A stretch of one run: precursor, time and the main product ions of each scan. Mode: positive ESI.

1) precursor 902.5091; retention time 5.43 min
strong (>30%): 902.5065 147.0435
medium (5-30%): 900.4958 293.0994 271.0580 121.0279 899.4863 111.0420 287.0554 275.0964

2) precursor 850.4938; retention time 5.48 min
strong (>30%): 850.4933
weak (<5%): 147.0453 293.0992 271.0599 120.0826 848.9811 272.0645 834.3554 188.0751 433.1106

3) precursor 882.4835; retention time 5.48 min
strong (>30%): 882.4836
medium (5-30%): 271.0607 880.4641
weak (<5%): 879.4523 433.1101 878.4451 147.0448 725.2027 272.0647 880.3441

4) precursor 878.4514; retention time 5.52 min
strong (>30%): 878.4500
medium (5-30%): 147.0435 159.0924 318.1685 271.0606 110.0801 876.3968 200.1208 249.0938 862.8052

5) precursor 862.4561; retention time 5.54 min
strong (>30%): 862.4548
medium (5-30%): 221.1043 159.0911
weak (<5%): 249.0972 271.0611 110.0712 320.1315 435.1599 852.3418 183.1472

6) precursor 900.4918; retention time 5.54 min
strong (>30%): 900.4901 577.3660 271.0610 578.3683 293.0993 159.0966
medium (5-30%): 147.0421 397.3307 897.3212 110.0722

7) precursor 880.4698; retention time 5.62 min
strong (>30%): 880.4742 877.4723 878.4697
medium (5-30%): 876.4882 418.1789 253.0860 377.1470 130.1098 393.2391 214.0974

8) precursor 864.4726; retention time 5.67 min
strong (>30%): 864.4722
medium (5-30%): 860.4810 861.4708 862.4819 639.5694 120.0786 271.0567
weak (<5%): 553.2275 784.2902 293.0958

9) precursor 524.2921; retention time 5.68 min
strong (>30%): 398.3410 399.3439
medium (5-30%): 129.0530 145.0535 396.3281
weak (<5%): 163.0599 111.0449

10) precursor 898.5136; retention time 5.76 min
strong (>30%): 898.5161
medium (5-30%): 271.0610 147.0418 136.0851 114.0939 397.3423 888.3873 896.3583 109.0271 293.1048

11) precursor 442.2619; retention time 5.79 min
strong (>30%): 398.3419 396.3259
medium (5-30%): 399.3451 397.3286 400.3461
weak (<5%): 129.0540

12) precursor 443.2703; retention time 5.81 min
strong (>30%): 398.3423
medium (5-30%): 399.3453
weak (<5%): 400.3480 129.0545

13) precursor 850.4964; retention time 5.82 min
strong (>30%): 850.4969

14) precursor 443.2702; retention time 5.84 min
strong (>30%): 398.3411
medium (5-30%): 399.3445
weak (<5%): 85.0279 129.0542 400.3514

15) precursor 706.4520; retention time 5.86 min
strong (>30%): 706.4514
weak (<5%): 704.4364 704.5103

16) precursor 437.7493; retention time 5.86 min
strong (>30%): 398.3426 399.3452
medium (5-30%): 437.7483 98.0966 400.3481 129.0544
weak (<5%): 85.0275 83.0510 126.1278 147.0667

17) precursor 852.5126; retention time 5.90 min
strong (>30%): 852.5125
weak (<5%): 850.4943

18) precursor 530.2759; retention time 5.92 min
strong (>30%): 398.3404 399.3464
medium (5-30%): 129.0171 400.3441 459.7310 175.0279 147.0545 255.0486 145.0505 319.0571

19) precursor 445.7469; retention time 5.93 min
strong (>30%): 398.3400 399.3423
medium (5-30%): 445.7464 85.0288 400.3489 98.0988 129.0546 148.0411
weak (<5%): 97.0276 86.0941

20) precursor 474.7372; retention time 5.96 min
strong (>30%): 398.3416 98.9851
medium (5-30%): 399.3456 97.0260 243.0270 127.0388 98.0960 164.9971 83.0468 111.0463

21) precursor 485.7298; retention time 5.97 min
strong (>30%): 398.3415 98.9866
medium (5-30%): 399.3415 191.0087 265.0114 380.3263 413.1992 147.0397 147.0572 351.1711

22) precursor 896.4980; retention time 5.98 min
strong (>30%): 896.5003
medium (5-30%): 892.4818
weak (<5%): 227.0809 292.1488 807.7054 750.4625 412.1789 868.4644 159.0879 245.1185

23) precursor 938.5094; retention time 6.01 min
strong (>30%): 938.5123
medium (5-30%): 936.5512 935.5440 894.5247 113.0626 129.1025 713.1472 145.0588 936.0729 148.0460

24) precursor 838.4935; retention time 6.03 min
strong (>30%): 838.4924
weak (<5%): 836.4931 367.1626 802.7178 565.7569 240.1569 293.0975 507.2074 362.1696 127.0615

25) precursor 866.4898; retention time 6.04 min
strong (>30%): 866.4882
medium (5-30%): 864.5004 795.3120
weak (<5%): 163.0802 605.2122 817.0678 408.1842 706.1398 140.0687 428.1096

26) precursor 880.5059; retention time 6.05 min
strong (>30%): 880.5059
medium (5-30%): 147.0413 271.0618 878.4944 276.0990
weak (<5%): 325.1071 433.1062 472.1501 617.3298 751.4271

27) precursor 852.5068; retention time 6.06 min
strong (>30%): 852.5089
medium (5-30%): 850.4931
weak (<5%): 285.0780 116.0912 129.1010 569.1480 163.0598 846.4207 341.1021 226.1215

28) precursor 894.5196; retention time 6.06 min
strong (>30%): 894.5197
weak (<5%): 892.5021 181.1138 130.1211 147.0466 245.1309 548.2164 778.2495 116.0334 723.6298

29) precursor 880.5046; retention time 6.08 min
strong (>30%): 880.5054
medium (5-30%): 271.0574 604.1656 196.0689 830.3181 254.1658 446.1966 351.2121 736.4467 187.1275

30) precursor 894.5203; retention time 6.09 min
strong (>30%): 894.5184
weak (<5%): 83.0623 892.4937 588.7190 892.2410 165.0615 249.1066 271.0699 195.0706 729.2198

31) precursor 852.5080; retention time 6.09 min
strong (>30%): 850.4930 852.5074
weak (<5%): 563.2178

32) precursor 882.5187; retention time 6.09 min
strong (>30%): 882.5162
medium (5-30%): 880.5059 271.0572 179.0672
weak (<5%): 880.1923 811.9770 271.1260 266.0978 873.7682 253.1952

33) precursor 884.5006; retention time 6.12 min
strong (>30%): 884.5042 271.0604 882.5228
medium (5-30%): 185.0957 725.2132 283.0973 94.0695 433.1113 538.8202 111.0399

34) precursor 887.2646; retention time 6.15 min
strong (>30%): 271.0591
medium (5-30%): 725.2003 434.1046 726.2097 433.1078 272.0622 147.0474 885.5060 98.0586 851.8322

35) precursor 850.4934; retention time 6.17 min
strong (>30%): 850.4938
medium (5-30%): 120.0798 308.6745
weak (<5%): 209.0996 378.2056 467.1431 399.3546 187.0771 297.0451 213.1181

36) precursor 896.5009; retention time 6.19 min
strong (>30%): 896.4999
medium (5-30%): 894.5142 134.0453 121.0250 94.0637 894.4010 237.1281 347.1473 396.2805 286.8835

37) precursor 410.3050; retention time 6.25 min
strong (>30%): 410.3033
medium (5-30%): 306.1274 169.0940 110.0594 130.0576 367.1815 98.0968 269.0413 185.0704 124.0404

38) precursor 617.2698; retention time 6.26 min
strong (>30%): 477.9913 540.0139 393.9747 321.9954
medium (5-30%): 606.4256 325.1607 455.9903 269.9382 414.1227 331.9502

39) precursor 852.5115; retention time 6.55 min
strong (>30%): 852.5052
medium (5-30%): 97.0334 591.5057 538.7969 845.5236 125.0811 381.2040 419.1876 239.2454 264.8407

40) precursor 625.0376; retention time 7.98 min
strong (>30%): 622.0274 623.0314
medium (5-30%): 540.0065 477.9890 558.0177
weak (<5%): 415.9720 455.9848 393.9731 475.9936 331.9534

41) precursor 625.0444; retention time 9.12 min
strong (>30%): 622.0288 623.0312
medium (5-30%): 540.0038 477.9905 475.9945 393.9705 558.0142
weak (<5%): 413.9760 541.0062 455.9849

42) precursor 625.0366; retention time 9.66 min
strong (>30%): 622.0293 623.0315
medium (5-30%): 540.0053 558.0163 477.9878
weak (<5%): 455.9851 541.0102 393.9699 413.9740

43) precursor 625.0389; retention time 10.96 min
strong (>30%): 622.0275 623.0303
medium (5-30%): 540.0052 541.0074 475.9908 477.9870
weak (<5%): 558.0176 393.9732 455.9883 415.9716

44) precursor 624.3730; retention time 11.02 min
strong (>30%): 622.0288
medium (5-30%): 540.0056 558.0165 477.9908
weak (<5%): 393.9701 475.9934 455.9857

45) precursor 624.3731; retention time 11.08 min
strong (>30%): 622.0281
medium (5-30%): 540.0054 477.9882 558.0167 475.9944
weak (<5%): 393.9695 455.9846 541.0082

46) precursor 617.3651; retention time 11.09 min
strong (>30%): 540.0096 477.9918 475.9939 261.0374 162.0761 351.9657 290.9321 289.9291 455.9895
medium (5-30%): 265.1417

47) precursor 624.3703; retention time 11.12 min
strong (>30%): 622.0280
medium (5-30%): 540.0052 477.9860 558.0153
weak (<5%): 393.9716 475.9953 455.9854 541.0107

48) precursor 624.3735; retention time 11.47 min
strong (>30%): 622.0284
medium (5-30%): 540.0061 477.9883 558.0167
weak (<5%): 393.9709 475.9950 455.9878 541.0058

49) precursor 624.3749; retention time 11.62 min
strong (>30%): 622.0292
medium (5-30%): 540.0058 477.9894 558.0151
weak (<5%): 475.9914 393.9723 541.0071 331.9532

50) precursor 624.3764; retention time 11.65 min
strong (>30%): 622.0286
medium (5-30%): 540.0058 477.9886 558.0156 475.9927 393.9693
weak (<5%): 455.9864 541.0095 331.9532 415.9746

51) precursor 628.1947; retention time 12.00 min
strong (>30%): 355.0702 299.0627 223.0627 356.0704 359.0263 225.0440 285.0098 357.0681
medium (5-30%): 266.9972 343.0146

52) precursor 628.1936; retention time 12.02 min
strong (>30%): 355.0682 223.0630 356.0707 299.0608 285.0092 225.0408 281.0508 357.0705 341.0195 359.0293

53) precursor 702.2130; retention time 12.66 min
strong (>30%): 355.0693 299.0621 341.0187 223.0630 225.0436 371.1010 356.0678 285.0067
medium (5-30%): 429.0926 297.0790

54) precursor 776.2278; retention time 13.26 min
strong (>30%): 355.0684 223.0636 299.0598 359.0299 371.0989 356.0689 360.0293 281.0480
medium (5-30%): 300.0623 225.0465

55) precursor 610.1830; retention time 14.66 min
strong (>30%): 355.0695 356.0700 285.0102 281.0498 149.0444 239.0963 299.0643
medium (5-30%): 221.0865 326.9681 286.0121

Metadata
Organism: Solanum tuberosum
Acquired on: maXis Impact
Sample: method: C18 reversed-phase, positive polarity, maXis Impact; flesh color: Red; strain: Mountain Rose; material: potato tuber; treatment: Chips
Title: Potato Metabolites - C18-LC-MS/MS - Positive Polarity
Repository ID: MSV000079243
